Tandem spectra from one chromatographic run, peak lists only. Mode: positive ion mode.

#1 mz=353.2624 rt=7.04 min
121.1005 [2]
124.9949 [13]
184.0730 [100]
185.0804 [6]
264.2664 [38]
265.2644 [7]

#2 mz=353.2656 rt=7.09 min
96.0808 [4]
98.9877 [2]
104.1070 [3]
105.0350 [2]
124.9992 [11]
165.0989 [2]
184.0734 [100]
185.0829 [5]
236.2294 [2]
256.2680 [3]
264.2179 [4]
264.2701 [47]
265.2723 [5]
332.2199 [2]
351.2120 [2]

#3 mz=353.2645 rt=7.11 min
96.9968 [3]
124.9811 [2]
125.0005 [7]
156.1764 [2]
183.9445 [2]
184.0216 [3]
184.0715 [100]
185.0735 [5]
256.2555 [2]
257.2705 [3]
264.2133 [5]
264.2685 [32]
265.2718 [10]
353.2622 [19]

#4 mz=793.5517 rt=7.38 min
95.0850 [5]
140.0689 [19]
145.9962 [4]
146.9811 [15]
184.0721 [100]
185.0784 [11]
465.2421 [4]
542.4951 [16]
543.4917 [11]
544.4895 [8]
585.4869 [4]
607.4695 [6]
608.4818 [4]
651.5118 [11]
652.5438 [13]
666.4874 [12]
667.4593 [7]
667.4865 [8]
668.4943 [7]
693.4566 [4]
719.4700 [4]
725.4797 [4]
725.5399 [7]
725.5820 [8]
726.5565 [8]
727.5179 [5]
727.5794 [5]
791.5163 [5]

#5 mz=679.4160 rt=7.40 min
112.0777 [5]
150.1176 [5]
166.0632 [5]
184.0741 [64]
185.0817 [8]
200.9469 [11]
341.3008 [5]
679.4172 [100]

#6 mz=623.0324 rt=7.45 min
125.9893 [8]
184.0742 [14]
245.9400 [6]
267.9463 [6]
269.9404 [6]
287.9504 [9]
288.9262 [6]
289.9341 [8]
290.9237 [6]
291.9407 [10]
329.9574 [8]
331.9581 [14]
351.9607 [7]
353.9538 [5]
393.9659 [17]
395.9393 [6]
413.9762 [16]
415.9760 [23]
455.9848 [25]
457.9857 [9]
475.9931 [22]
477.9869 [43]
478.9925 [5]
493.9995 [7]
540.0071 [100]
540.9972 [12]
558.0018 [30]
623.0290 [96]

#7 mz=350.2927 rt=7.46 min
184.0198 [4]
184.0719 [100]
185.0836 [3]
256.2423 [3]
264.2319 [11]
264.2658 [44]
265.2739 [8]
266.2902 [4]

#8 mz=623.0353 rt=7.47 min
184.0734 [9]
248.9837 [5]
269.9380 [6]
287.9448 [6]
289.9426 [8]
291.9384 [9]
329.9487 [6]
331.9539 [13]
333.9342 [5]
349.9564 [5]
351.9611 [10]
353.9488 [6]
373.9607 [5]
393.9698 [31]
395.9669 [5]
413.9792 [17]
414.9634 [5]
415.9714 [12]
455.9812 [17]
457.9947 [8]
475.9417 [4]
475.9934 [22]
476.9899 [5]
477.9903 [44]
540.0059 [100]
541.0084 [16]
558.0130 [26]
623.0343 [87]

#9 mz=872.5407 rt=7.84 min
146.9802 [65]
147.0106 [6]
164.9971 [6]
184.0733 [28]
188.0084 [5]
313.2673 [7]
442.1797 [5]
489.2219 [7]
599.4964 [12]
600.4484 [5]
600.4979 [7]
621.4819 [78]
622.4369 [13]
622.4856 [36]
623.4805 [7]
693.4675 [7]
693.5309 [5]
745.4826 [81]
746.3929 [9]
746.4796 [38]
747.4812 [9]
804.3533 [6]
804.5560 [100]
805.4621 [8]
805.5561 [61]
806.5627 [10]
817.5430 [8]
872.5339 [5]

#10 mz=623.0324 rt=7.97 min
204.9757 [6]
245.9371 [8]
247.9366 [8]
248.9746 [7]
266.9140 [7]
269.9374 [9]
289.9335 [10]
290.9247 [9]
311.9520 [10]
331.9510 [9]
333.9493 [11]
351.9606 [14]
352.9451 [8]
354.9294 [7]
371.9682 [7]
373.9626 [7]
393.9697 [26]
395.9698 [7]
413.9746 [15]
415.9737 [21]
455.9928 [19]
457.9859 [10]
475.9930 [28]
477.9852 [43]
540.0054 [100]
540.9999 [9]
558.0135 [34]
623.0302 [80]

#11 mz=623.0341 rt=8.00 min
204.9719 [7]
227.9948 [9]
245.9335 [6]
247.9278 [7]
288.9330 [8]
289.9373 [9]
290.9293 [7]
311.9485 [8]
331.9552 [10]
351.9617 [26]
352.9339 [7]
353.9528 [8]
373.9763 [7]
393.9732 [32]
413.9715 [19]
414.9556 [8]
415.9750 [16]
455.9149 [8]
455.9868 [23]
457.9660 [10]
475.9888 [17]
477.9889 [32]
539.9139 [8]
540.0014 [98]
541.0093 [16]
557.9534 [12]
558.0160 [34]
623.0315 [100]

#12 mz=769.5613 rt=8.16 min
146.9815 [12]
184.0733 [100]
185.0770 [7]
575.5126 [3]
576.4982 [2]
597.4831 [8]
598.4989 [2]
625.5147 [3]
626.5157 [2]
627.5355 [38]
628.5320 [17]
629.5370 [3]
694.5181 [3]
721.4835 [9]
722.4890 [3]
753.5681 [3]
754.5350 [3]
758.5648 [10]
759.5722 [4]

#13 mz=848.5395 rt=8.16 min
104.0978 [3]
146.9810 [83]
164.9951 [6]
184.0732 [19]
239.2455 [3]
502.3357 [3]
575.4128 [4]
575.5022 [26]
576.4973 [11]
597.3909 [6]
597.4815 [80]
598.4850 [27]
599.4966 [6]
665.5145 [3]
721.4752 [74]
722.4960 [24]
723.4705 [4]
723.4982 [5]
724.4791 [3]
780.3044 [3]
780.3801 [5]
780.5467 [100]
781.3564 [3]
781.5487 [55]
782.3716 [2]
782.5539 [14]
790.5670 [3]
804.5281 [3]

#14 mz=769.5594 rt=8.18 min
146.9798 [12]
184.0725 [100]
185.0739 [5]
239.2357 [3]
313.2747 [2]
575.4973 [4]
597.4770 [8]
598.4934 [3]
625.5216 [2]
626.5202 [3]
627.5312 [45]
628.5345 [15]
629.5425 [4]
694.5088 [3]
721.4798 [10]
722.4819 [5]
753.5876 [3]
754.5598 [3]
758.5479 [9]
759.5698 [6]
766.5261 [2]

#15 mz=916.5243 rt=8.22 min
146.9473 [10]
146.9820 [47]
164.9928 [10]
184.0726 [23]
239.2278 [5]
263.2184 [4]
320.1428 [4]
417.3362 [4]
570.5223 [5]
575.4414 [5]
575.4904 [24]
576.4642 [4]
576.5121 [7]
597.3728 [7]
597.4727 [46]
598.4148 [5]
598.4880 [17]
599.4929 [6]
721.3771 [5]
721.4673 [42]
722.3282 [4]
722.4882 [18]
723.4931 [8]
780.3815 [7]
780.5486 [100]
781.5601 [51]
782.5507 [13]
804.5382 [5]

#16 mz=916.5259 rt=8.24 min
123.1017 [5]
146.9806 [55]
164.9854 [4]
184.0767 [18]
259.1662 [6]
325.0003 [4]
570.5141 [4]
575.4305 [5]
575.4918 [25]
576.5081 [6]
597.4755 [45]
598.3930 [9]
598.4955 [24]
599.4924 [7]
721.3410 [7]
721.3654 [8]
721.4705 [37]
722.4819 [30]
723.4510 [4]
723.5027 [6]
780.2931 [4]
780.4236 [8]
780.5480 [100]
781.4332 [7]
781.5599 [47]
782.5155 [10]
782.5579 [14]
805.5032 [4]

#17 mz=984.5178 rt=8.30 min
95.0531 [5]
146.9803 [27]
184.0723 [28]
575.4917 [15]
597.4741 [27]
598.4880 [11]
721.4777 [27]
722.4785 [15]
753.5704 [5]
754.5377 [5]
780.2880 [4]
780.4164 [9]
780.5491 [100]
780.6389 [5]
781.3757 [5]
781.4390 [8]
781.5494 [58]
782.4584 [6]
782.5301 [16]
783.5705 [5]

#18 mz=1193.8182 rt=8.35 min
184.0749 [16]
721.4720 [10]
721.4992 [10]
722.4711 [6]
723.4447 [5]
754.5407 [5]
758.5729 [15]
759.5604 [5]
780.2581 [4]
780.4039 [7]
780.4531 [12]
780.5510 [100]
781.4784 [10]
781.5576 [59]
782.5566 [28]
784.5623 [4]
804.5498 [12]
805.5584 [5]
806.5743 [9]
807.5941 [4]
808.5629 [5]
822.6090 [4]
830.5010 [4]
830.5717 [14]
831.5802 [4]
832.5620 [7]
848.5225 [8]
849.5105 [6]

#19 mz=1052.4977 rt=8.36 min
146.9794 [17]
163.1417 [5]
184.0715 [20]
575.5013 [7]
576.5121 [5]
597.3640 [5]
597.4726 [21]
647.4825 [5]
721.4712 [22]
722.4534 [10]
780.3069 [5]
780.5511 [100]
781.5435 [37]
782.5511 [19]
848.5135 [5]
848.5748 [6]
849.5378 [8]

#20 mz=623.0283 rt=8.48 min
208.9656 [7]
226.9765 [7]
269.9416 [10]
269.9940 [6]
285.9397 [7]
287.9461 [13]
289.9446 [9]
329.9564 [8]
331.9021 [8]
331.9530 [21]
351.9603 [13]
352.9552 [6]
373.9606 [7]
393.9756 [21]
395.9583 [7]
413.9814 [9]
415.9698 [16]
416.9721 [10]
455.9630 [17]
455.9937 [17]
475.9835 [17]
477.9966 [33]
494.0021 [6]
539.9300 [12]
540.0068 [100]
540.9886 [15]
558.0106 [26]
623.0258 [82]

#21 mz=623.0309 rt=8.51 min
204.9714 [6]
274.9326 [6]
287.9500 [7]
289.9476 [6]
291.9373 [7]
329.9589 [8]
331.9510 [11]
333.9498 [8]
351.9497 [11]
354.9095 [6]
373.9745 [7]
393.9591 [16]
395.9720 [8]
411.9734 [11]
413.9805 [16]
415.9709 [10]
416.9651 [6]
455.9691 [9]
455.9999 [14]
476.0016 [22]
477.9932 [29]
478.9369 [8]
540.0081 [100]
541.0132 [8]
558.0187 [35]
559.0167 [6]
602.0195 [8]
623.0311 [97]

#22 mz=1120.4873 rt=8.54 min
146.9769 [5]
184.0742 [26]
225.1566 [4]
252.2700 [5]
282.2751 [4]
597.4276 [4]
597.4760 [8]
598.3759 [5]
620.5820 [7]
702.5073 [4]
721.4734 [14]
722.4384 [6]
722.4808 [8]
723.4679 [6]
780.1705 [5]
780.3608 [5]
780.5513 [100]
781.4100 [12]
781.5605 [29]
782.5718 [9]
783.5336 [5]
805.5720 [4]
806.5908 [8]
812.5470 [5]
830.5751 [5]
831.5755 [4]
848.5424 [18]
849.5293 [5]

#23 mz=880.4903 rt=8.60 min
146.9832 [30]
164.9931 [6]
184.0516 [7]
184.0775 [6]
201.9593 [6]
233.1696 [6]
239.2379 [6]
283.0304 [11]
303.9411 [6]
305.9757 [100]
306.9851 [7]
336.9283 [9]
541.1921 [6]
575.4804 [13]
597.4858 [14]
721.4219 [7]
721.4861 [18]
722.4915 [8]
743.5304 [7]
753.6063 [6]
780.4633 [6]
780.5560 [26]
781.5122 [7]
812.4436 [15]
812.5225 [56]
813.4349 [7]
813.5214 [22]
814.5215 [8]

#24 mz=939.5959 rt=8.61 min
146.9820 [1]
184.0737 [1]
621.4988 [1]
623.4617 [1]
623.5061 [1]
661.3689 [1]
661.4251 [1]
721.4749 [1]
747.4444 [1]
747.5009 [1]
780.5534 [1]
781.5464 [1]
804.5658 [1]
806.5732 [1]
813.5261 [1]
937.5833 [2]
939.5944 [100]

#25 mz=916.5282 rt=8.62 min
146.9789 [34]
163.1067 [7]
259.1696 [15]
415.1758 [69]
416.1756 [8]
471.1802 [11]
471.2328 [54]
472.2437 [16]
527.2996 [64]
528.3046 [17]
563.2288 [12]
575.5063 [9]
581.2437 [28]
597.4186 [11]
597.4838 [37]
598.4971 [16]
619.2955 [11]
637.3059 [10]
675.3612 [12]
721.4738 [31]
722.4853 [17]
723.4845 [7]
731.4227 [12]
780.3971 [7]
780.5466 [100]
781.4399 [8]
781.5617 [31]
782.5524 [8]

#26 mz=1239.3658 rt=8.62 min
184.0756 [7]
721.4705 [8]
722.5065 [3]
753.5806 [4]
759.5754 [3]
780.2968 [3]
780.3762 [3]
780.5494 [100]
781.4562 [8]
781.5440 [45]
782.4573 [3]
782.5569 [14]
783.5152 [2]
783.5679 [3]
804.5409 [3]
805.5546 [4]
806.3740 [3]
806.4878 [3]
806.5750 [5]
807.5215 [4]
830.4893 [3]
830.5243 [4]
830.5760 [6]
831.5916 [4]
848.5397 [8]
849.5325 [4]
923.4290 [3]
940.6077 [3]

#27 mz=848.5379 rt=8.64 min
146.9813 [79]
147.9867 [3]
164.9960 [5]
184.0719 [12]
441.2267 [2]
465.2130 [4]
524.2974 [3]
525.3193 [2]
575.4326 [5]
575.5038 [26]
576.5005 [10]
597.4820 [67]
598.4829 [27]
599.4883 [7]
721.3542 [2]
721.4750 [50]
722.4814 [21]
723.4338 [5]
723.4905 [6]
780.3540 [3]
780.5491 [100]
781.3779 [3]
781.4174 [3]
781.5529 [45]
782.4514 [2]
782.5600 [18]
848.5403 [2]

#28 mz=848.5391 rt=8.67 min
146.9818 [76]
147.9834 [3]
163.1464 [2]
164.9896 [4]
184.0728 [17]
188.0118 [3]
263.2411 [3]
465.2298 [6]
478.3448 [3]
524.2751 [3]
524.3155 [3]
575.4171 [2]
575.5005 [23]
576.4398 [2]
576.5074 [8]
577.4964 [4]
597.4845 [62]
598.3839 [3]
598.4857 [22]
599.4772 [7]
721.4746 [64]
722.4778 [22]
723.4701 [3]
723.4951 [5]
780.5540 [100]
781.5572 [50]
782.5632 [14]
783.5421 [4]

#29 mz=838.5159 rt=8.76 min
146.9815 [52]
158.9562 [5]
184.0309 [13]
184.0720 [100]
185.0798 [7]
200.9490 [6]
226.9459 [21]
362.9116 [6]
362.9279 [9]
430.9161 [6]
575.5009 [16]
597.4105 [5]
597.4854 [25]
654.5993 [9]
655.5929 [6]
694.5212 [6]
721.4732 [27]
722.4797 [12]
723.3884 [6]
753.5733 [6]
778.6218 [7]
779.5948 [6]
780.5028 [11]
780.5520 [32]
781.4332 [5]
781.5603 [25]
830.5327 [7]
838.5081 [12]

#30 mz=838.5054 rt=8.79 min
98.9788 [4]
125.0020 [5]
146.9833 [44]
158.9559 [4]
161.1389 [4]
164.9863 [4]
166.0689 [4]
175.1155 [5]
184.0724 [100]
185.0775 [9]
206.0480 [5]
216.9251 [11]
226.9507 [22]
294.9405 [5]
430.8435 [5]
490.2139 [4]
575.4497 [5]
575.4940 [5]
597.4663 [13]
597.4919 [13]
598.4924 [5]
654.5719 [7]
721.4656 [18]
722.5050 [5]
778.6075 [6]
780.5615 [37]
781.5529 [14]
830.5877 [5]

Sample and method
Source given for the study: animalia
Acquired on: maXis
Preparation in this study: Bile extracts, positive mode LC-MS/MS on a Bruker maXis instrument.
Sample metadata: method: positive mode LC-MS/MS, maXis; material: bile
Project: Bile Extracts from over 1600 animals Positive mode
